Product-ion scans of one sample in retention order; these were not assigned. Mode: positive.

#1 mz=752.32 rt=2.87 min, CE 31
377.26 54
638.08 34
678.79 87
693.41 40
694.67 32
699.87 48
704.78 32
708.25 48
712.25 39
720.13 43
722.71 33
731.10 75
732.70 93
733.41 33
734.60 100
739.49 79
740.29 37
741.64 33

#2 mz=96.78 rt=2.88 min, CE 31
55.07 58
67.27 9
68.19 6
69.12 81
79.09 100
96.94 2

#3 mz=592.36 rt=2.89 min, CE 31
217.18 7
245.11 18
319.27 3
416.18 6
484.08 11
526.84 6
527.69 3
531.11 9
531.74 11
536.08 4
546.21 3
553.15 8
558.67 5
559.37 100
560.55 4
563.31 12
579.22 34
583.50 32

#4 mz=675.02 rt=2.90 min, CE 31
205.00 4
333.10 8
534.02 4
543.17 9
557.92 6
559.19 4
563.90 20
564.63 3
594.53 13
595.30 12
599.57 6
600.79 100
601.59 16
606.55 17
628.73 6
629.37 6
662.56 8
663.33 12

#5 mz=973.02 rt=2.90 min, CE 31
899.66 16
919.77 18
923.65 14
925.30 12
928.70 24
929.81 14
932.23 42
932.93 33
939.70 29
943.00 61
944.48 20
946.20 16
946.90 100
949.96 28
957.13 21
960.49 26
961.80 18
962.48 25

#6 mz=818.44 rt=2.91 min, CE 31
478.17 13
542.09 8
559.14 18
569.34 8
577.15 11
630.30 10
644.76 58
681.67 17
687.29 8
736.63 10
755.30 33
756.22 12
763.32 9
764.02 20
768.42 100
793.15 24
793.77 51
804.87 12

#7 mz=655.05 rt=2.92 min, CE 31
201.11 3
478.39 4
484.03 11
511.97 3
552.60 4
559.17 6
560.11 4
567.02 6
577.14 8
595.49 6
606.01 2
614.80 11
623.29 6
627.52 4
630.31 4
631.29 5
639.07 3
644.78 100

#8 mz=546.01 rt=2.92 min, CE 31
201.12 14
278.10 10
446.87 13
453.97 10
476.55 32
478.19 11
483.87 100
498.91 14
502.43 14
511.49 61
512.29 17
515.82 98
518.26 16
521.98 53
525.47 35
532.13 18
532.81 22
536.05 61

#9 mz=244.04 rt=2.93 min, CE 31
198.01 100
199.01 7
226.91 10

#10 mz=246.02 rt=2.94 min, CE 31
199.20 11
200.02 100
201.00 4
228.95 9

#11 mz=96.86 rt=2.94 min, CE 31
55.24 55
67.16 12
69.09 100
69.95 7
79.21 72
97.05 7

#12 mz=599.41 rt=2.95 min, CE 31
217.14 8
245.10 20
359.23 4
416.16 9
493.23 7
528.21 3
533.96 7
538.35 24
546.18 6
549.95 4
561.87 5
562.94 16
565.88 4
568.68 100
570.34 3
575.62 5
586.16 34
590.47 42

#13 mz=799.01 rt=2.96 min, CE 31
416.07 15
549.96 16
563.22 17
606.57 17
674.31 16
691.22 21
711.63 17
717.25 41
718.04 28
739.23 20
752.81 21
753.42 14
754.10 25
754.72 17
760.25 24
760.98 20
781.20 15
787.16 100

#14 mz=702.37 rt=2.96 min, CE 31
513.31 5
518.11 11
592.61 7
599.90 7
641.55 5
645.05 6
649.42 10
664.80 41
665.61 100
666.60 25
667.69 5
678.66 7
682.48 20
683.65 5
684.27 10
685.02 5
687.44 5
693.19 10

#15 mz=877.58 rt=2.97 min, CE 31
518.00 49
649.26 14
665.69 29
684.03 15
693.45 61
699.08 23
716.98 27
726.56 100
791.56 37
792.27 40
824.89 45
830.99 51
832.73 44
840.79 30
852.50 15
853.37 14
863.22 17
864.21 13

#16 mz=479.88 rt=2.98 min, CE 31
245.08 9
268.22 10
282.08 6
319.43 2
323.47 4
328.71 5
332.31 4
337.56 19
338.39 5
346.21 60
347.33 5
350.22 3
416.20 9
426.82 100
449.25 4
454.52 10
458.69 11
469.30 12

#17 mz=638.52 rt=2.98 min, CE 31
245.11 9
415.11 8
488.66 9
529.14 10
557.94 18
564.08 100
569.05 15
591.71 24
595.68 27
599.70 12
600.61 33
601.39 41
606.49 21
607.25 8
613.30 8
614.07 10
625.11 10
629.40 20

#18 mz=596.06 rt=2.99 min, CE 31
217.12 11
245.03 25
416.14 9
488.47 7
528.23 5
530.33 6
534.95 38
546.22 11
557.46 6
558.23 12
563.58 68
564.24 100
566.93 5
576.72 6
582.67 46
583.48 8
586.93 42
587.66 7

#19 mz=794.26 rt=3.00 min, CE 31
543.28 18
546.09 16
563.24 17
599.41 14
673.30 15
674.36 36
691.24 24
692.32 15
706.83 28
712.76 58
732.12 27
748.47 37
749.63 33
750.42 15
755.66 36
767.79 22
782.17 100
782.97 62

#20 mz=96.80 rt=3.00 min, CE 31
55.15 53
67.03 5
68.00 8
69.15 79
79.12 100
80.94 4

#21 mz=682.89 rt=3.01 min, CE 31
235.13 50
263.05 39
334.21 9
449.10 14
550.21 15
562.54 17
568.70 100
578.17 14
605.38 46
606.11 22
611.23 18
612.81 30
617.20 56
641.95 16
648.32 11
660.51 21
669.45 18
673.40 20

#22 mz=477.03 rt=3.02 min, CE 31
245.12 5
268.10 13
290.56 5
323.72 4
332.12 7
337.59 16
338.27 8
346.24 67
347.18 5
416.20 6
423.29 100
424.43 7
426.69 4
449.27 4
450.75 13
451.49 6
455.26 10
466.47 7

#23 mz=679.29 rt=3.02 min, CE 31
235.17 52
263.09 53
334.06 14
449.27 14
488.50 19
542.93 11
563.94 100
564.79 17
578.22 15
600.38 18
601.03 41
606.54 20
609.33 23
613.70 45
638.19 21
655.46 32
668.21 25
669.20 21

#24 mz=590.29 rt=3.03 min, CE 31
217.19 6
245.15 16
359.12 4
416.19 9
480.80 8
524.34 5
528.02 5
529.14 26
531.50 5
535.25 4
546.25 6
556.40 100
562.45 5
563.27 7
566.65 7
576.89 25
577.72 4
581.07 26

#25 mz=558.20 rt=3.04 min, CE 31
217.14 7
244.99 18
341.27 3
416.16 7
438.07 8
467.56 6
492.55 3
497.13 25
500.22 3
513.68 100
524.64 4
528.18 5
529.24 4
544.05 4
544.81 29
546.11 5
549.17 34
550.33 43

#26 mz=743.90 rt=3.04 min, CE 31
546.21 18
563.27 30
656.37 43
657.14 27
662.32 100
663.21 18
673.21 15
674.22 33
691.24 31
692.25 15
699.66 38
705.17 29
708.41 26
709.35 18
717.58 14
728.32 18
731.99 93
732.92 19

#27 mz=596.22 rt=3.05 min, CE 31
217.17 10
245.02 27
488.42 7
518.49 7
528.12 6
530.50 7
534.99 29
546.20 7
558.29 10
562.50 8
564.00 100
565.08 11
568.42 26
569.12 29
582.51 31
583.25 8
586.11 26
586.95 53

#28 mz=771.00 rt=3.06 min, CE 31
600.07 7
608.39 11
609.42 3
649.63 6
664.37 5
683.88 4
687.43 4
693.34 39
694.24 8
699.05 3
699.87 4
707.35 3
716.45 4
717.24 28
720.39 5
724.43 10
725.91 14
726.60 100

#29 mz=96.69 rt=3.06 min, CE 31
55.19 34
67.09 12
69.02 100
79.08 90
97.04 4

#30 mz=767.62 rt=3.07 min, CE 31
520.74 20
556.60 16
561.52 17
570.29 33
571.20 15
644.69 61
645.64 14
663.57 28
669.91 18
674.19 47
681.54 28
687.39 22
694.62 14
727.93 23
736.05 21
736.74 42
755.02 24
755.73 100

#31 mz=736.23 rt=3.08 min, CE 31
377.14 59
431.23 30
448.20 20
476.15 38
562.61 19
568.63 100
605.52 30
611.44 22
660.20 14
662.35 19
678.19 19
679.36 69
682.76 93
711.15 15
711.84 14
717.39 86
718.45 26
722.49 14

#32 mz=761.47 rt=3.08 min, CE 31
478.05 24
479.11 12
559.14 33
560.22 18
568.54 53
569.30 28
577.23 26
605.68 29
630.37 20
648.17 14
679.26 39
706.93 15
711.18 100
712.20 30
717.45 71
741.39 14
746.11 17
748.44 18

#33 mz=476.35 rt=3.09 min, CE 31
459.19 100

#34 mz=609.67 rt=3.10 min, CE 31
201.14 9
478.32 8
495.55 13
532.40 12
533.67 6
538.57 22
559.15 16
560.24 10
562.52 8
566.25 11
568.79 100
570.68 12
577.19 27
578.27 8
590.54 7
595.18 31
598.33 8
599.50 66

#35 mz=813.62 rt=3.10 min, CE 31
600.06 8
649.59 12
683.98 9
693.21 52
693.89 27
698.97 7
699.65 8
717.18 54
720.19 10
726.08 59
726.68 100
727.74 8
766.35 23
767.11 11
778.44 33
779.47 11
790.87 29
791.66 49

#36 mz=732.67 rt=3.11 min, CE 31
377.17 44
431.26 28
448.18 23
476.25 29
547.32 19
564.09 93
600.75 41
606.28 18
606.92 19
655.65 17
656.39 13
674.70 66
678.83 23
679.43 90
706.96 15
712.23 15
712.91 100
719.17 19

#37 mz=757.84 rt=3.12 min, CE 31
478.17 21
558.83 14
559.44 13
560.19 11
563.90 55
564.69 14
577.16 18
600.90 27
606.70 15
630.19 13
648.27 11
674.77 36
706.85 13
707.84 100
712.63 39
713.36 10
743.88 16
744.88 20

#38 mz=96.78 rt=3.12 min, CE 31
55.03 60
68.03 8
69.12 74
79.06 100
97.13 13

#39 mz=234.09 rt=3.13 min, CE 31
217.10 100

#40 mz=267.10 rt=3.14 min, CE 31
207.12 5
208.07 27
225.04 100
226.11 3
249.09 27
250.07 19

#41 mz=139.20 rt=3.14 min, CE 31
83.13 9
93.09 2
95.09 5
107.09 7
110.23 10
111.10 64
112.17 11
121.11 100
122.09 2
124.95 2
139.23 77

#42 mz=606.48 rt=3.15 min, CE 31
201.10 7
423.36 8
430.25 5
478.13 6
491.99 6
532.39 9
534.88 23
558.29 7
559.29 11
562.84 13
564.03 100
567.19 6
577.15 22
583.40 7
587.01 6
591.61 28
594.78 36
595.74 24

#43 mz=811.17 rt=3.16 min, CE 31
744.11 39
746.83 68
747.85 58
753.05 43
761.82 100
776.96 51
779.43 41
784.78 49
785.90 43
788.70 59
790.78 56
793.43 40
794.93 57
795.88 45
798.05 46
798.85 57
799.56 52
800.54 62

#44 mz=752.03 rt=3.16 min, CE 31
478.16 24
556.29 64
559.10 28
577.30 21
593.08 22
598.85 14
630.25 15
648.18 20
667.26 24
701.45 15
702.10 100
704.86 48
733.40 38
736.39 21
738.98 26
739.80 16
741.38 14
742.20 23

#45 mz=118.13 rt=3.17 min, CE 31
72.08 100

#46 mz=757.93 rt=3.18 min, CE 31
478.21 26
559.15 33
560.23 20
563.97 74
577.26 28
601.30 21
630.31 15
648.10 15
655.75 16
674.81 34
703.27 25
706.96 17
707.71 100
708.39 18
712.60 41
713.35 39
739.77 14
743.82 21

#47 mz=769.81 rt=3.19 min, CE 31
245.10 32
374.17 60
443.18 11
445.12 10
455.17 14
473.13 100
474.21 22
542.13 29
560.20 79
561.24 23
583.11 10
662.05 18
681.95 12
687.93 39
688.68 10
725.97 19
726.59 44
758.12 10

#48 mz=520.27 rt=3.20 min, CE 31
503.19 100

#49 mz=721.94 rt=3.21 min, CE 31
520.96 63
556.53 33
561.91 27
568.86 30
570.28 71
571.00 53
597.17 24
605.66 47
611.22 26
617.06 33
641.92 21
660.48 49
663.12 28
663.96 38
679.23 100
679.95 44
705.64 23
711.45 53

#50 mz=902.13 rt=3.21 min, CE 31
521.05 17
605.45 17
717.44 15
754.55 18
763.37 12
799.00 14
813.57 12
822.46 24
842.90 11
843.54 13
852.00 100
852.64 96
853.25 51
855.53 15
877.47 15
878.49 16
879.34 12
888.60 25

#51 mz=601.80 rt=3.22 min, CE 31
426.93 6
439.43 9
495.74 8
511.83 6
520.93 15
538.40 9
542.93 24
561.69 14
562.30 11
565.79 35
568.77 100
570.34 23
571.05 17
575.91 8
576.56 9
577.25 13
585.57 6
586.36 8

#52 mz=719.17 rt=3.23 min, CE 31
520.78 56
521.56 32
556.45 28
561.62 36
564.00 42
570.47 100
597.04 23
600.78 26
605.87 37
606.48 33
613.77 41
638.54 22
655.57 33
663.46 39
674.60 85
675.30 43
706.77 34
707.70 43

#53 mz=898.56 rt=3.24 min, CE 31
521.01 12
563.71 13
749.95 15
763.50 13
793.90 15
811.97 13
813.46 12
817.84 25
836.04 12
836.67 19
844.98 100
845.60 57
846.32 57
850.76 12
864.38 12
877.47 17
878.55 20
885.05 12

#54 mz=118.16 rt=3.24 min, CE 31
72.08 100

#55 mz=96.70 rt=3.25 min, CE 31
55.12 28
67.04 3
69.13 72
79.06 100
96.99 4

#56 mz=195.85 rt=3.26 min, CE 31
163.92 100
177.08 5
178.00 6

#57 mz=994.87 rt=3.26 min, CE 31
385.05 6
822.54 9
846.44 3
860.82 15
866.15 38
866.77 100
883.79 5
884.48 4
889.71 2
890.35 13
921.81 3
927.66 41
928.33 25
929.68 3
944.47 3
947.43 2
950.12 8
950.88 10

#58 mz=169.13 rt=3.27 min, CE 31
137.07 3
141.12 6
150.14 75
151.10 100

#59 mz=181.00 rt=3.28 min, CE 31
121.15 4
123.09 2
132.19 4
133.11 60
134.14 100
135.11 28
136.16 2
137.13 3
138.09 4
144.99 2
148.98 69
152.02 3
153.05 3
161.03 3
162.09 29
163.08 31
164.05 16

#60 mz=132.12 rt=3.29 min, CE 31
86.11 100
114.07 2

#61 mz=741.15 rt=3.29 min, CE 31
435.25 19
515.29 35
548.33 24
618.99 36
623.82 32
624.47 28
632.97 76
659.63 22
660.41 24
668.40 61
669.16 58
673.35 77
674.10 66
677.34 67
678.34 20
682.36 100
683.03 67
687.33 26

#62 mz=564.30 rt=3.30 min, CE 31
547.16 100

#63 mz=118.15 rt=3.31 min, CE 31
72.07 100

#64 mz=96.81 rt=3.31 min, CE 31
55.12 20
67.14 5
69.12 72
79.13 100
97.07 5

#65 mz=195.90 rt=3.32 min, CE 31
163.99 100
177.08 4
178.06 4

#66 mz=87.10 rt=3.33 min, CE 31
69.09 100

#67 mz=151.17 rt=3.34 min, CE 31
122.23 3
123.12 100
124.10 23

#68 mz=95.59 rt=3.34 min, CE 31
63.16 16
67.08 100
68.35 13
69.10 17

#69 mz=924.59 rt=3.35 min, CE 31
569.30 7
599.33 18
686.34 37
687.33 7
766.85 7
767.52 5
785.27 6
802.69 13
807.35 10
808.03 18
816.57 100
852.10 6
856.85 12
857.66 18
865.85 71
866.52 57
900.48 8
906.93 8

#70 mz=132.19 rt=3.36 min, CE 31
86.11 100

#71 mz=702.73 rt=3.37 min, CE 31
244.99 4
563.16 7
596.38 5
621.24 14
638.92 4
644.29 5
644.94 7
660.65 9
665.75 5
668.08 7
668.68 7
670.24 6
671.79 36
673.18 4
674.20 8
677.62 100
686.24 38
691.15 13

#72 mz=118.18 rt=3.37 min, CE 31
72.10 100

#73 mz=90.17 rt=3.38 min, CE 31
57.13 4
61.16 16
62.13 36
72.09 100
73.08 5

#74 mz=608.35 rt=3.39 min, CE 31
397.25 4
547.36 2
591.22 100

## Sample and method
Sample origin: Rattus norvegicus
Acquired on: Thermo Q Exactive Orbitrap
Material: brain tissue
Method: positive mode, reversed phase C18-PFP
This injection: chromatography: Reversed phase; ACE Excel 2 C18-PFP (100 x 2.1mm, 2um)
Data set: Cocaine administration and withdrawal
